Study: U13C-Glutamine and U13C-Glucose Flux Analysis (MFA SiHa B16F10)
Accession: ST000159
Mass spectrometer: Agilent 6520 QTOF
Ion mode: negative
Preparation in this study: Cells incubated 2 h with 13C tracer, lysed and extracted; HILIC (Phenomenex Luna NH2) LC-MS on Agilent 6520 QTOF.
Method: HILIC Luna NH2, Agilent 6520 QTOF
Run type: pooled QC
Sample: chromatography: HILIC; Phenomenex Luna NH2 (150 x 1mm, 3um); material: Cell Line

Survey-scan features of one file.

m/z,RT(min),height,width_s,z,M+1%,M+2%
315.082,14.02,1.3e4,15,1,23,-
364.063,14.02,1.3e4,17,1,16,20
369.079,14.02,5.9e3,16,-,-,-
146.047,14.04,1.3e5,20,1,10,-
149.057,14.04,2.9e4,20,-,-,-
128.037,14.04,1.6e4,20,1,12,16
150.061,14.04,9.1e3,20,-,-,-
359.046,14.04,7.5e3,17,1,28,-
171.039,14.04,6.6e3,25,-,-,-
323.107,14.04,5.3e3,17,-,-,-
533.097,14.04,4.3e3,15,1,24,38
173.046,14.07,2.6e4,25,-,-,-
208.022,14.09,5.6e3,24,-,-,-
279.010,14.09,4.4e3,26,-,-,-
273.994,14.10,5.3e3,31,1,16,23
213.038,14.12,4.5e3,26,-,-,-
662.102,14.24,9.7e3,21,1,30,11
540.055,14.29,1.5e4,23,1,22,-
562.036,14.30,8.1e3,21,1,23,8
221.062,14.30,5.7e3,21,-,-,-
545.071,14.30,4.3e3,21,-,-,-
243.044,14.32,4.5e3,18,-,-,-
294.905,14.37,4.7e3,29,-,-,-
122.970,14.49,6.4e3,29,-,-,-
156.953,14.54,4.7e3,85,-,-,-
228.934,14.54,4.4e3,30,-,-,-
188.941,14.55,1.2e4,35,-,-,-
116.965,14.55,7.4e3,129,-,-,-
194.940,14.57,6.1e3,80,-,-,-
461.114,14.80,4.1e3,18,-,-,-
168.045,14.82,3.5e4,24,1,6,-
242.082,14.82,3.2e4,21,1,11,-
96.972,14.84,1.1e4,26,-,-,-
483.095,14.84,5.4e3,18,1,20,10
278.048,14.85,1.3e4,23,-,-,-
78.961,14.85,6.3e3,22,-,-,-
521.081,14.85,5.5e3,17,1,23,14
356.026,14.85,4.5e3,27,-,-,-
182.060,14.89,1.2e4,25,-,-,-
122.984,14.89,8.7e3,18,-,-,-
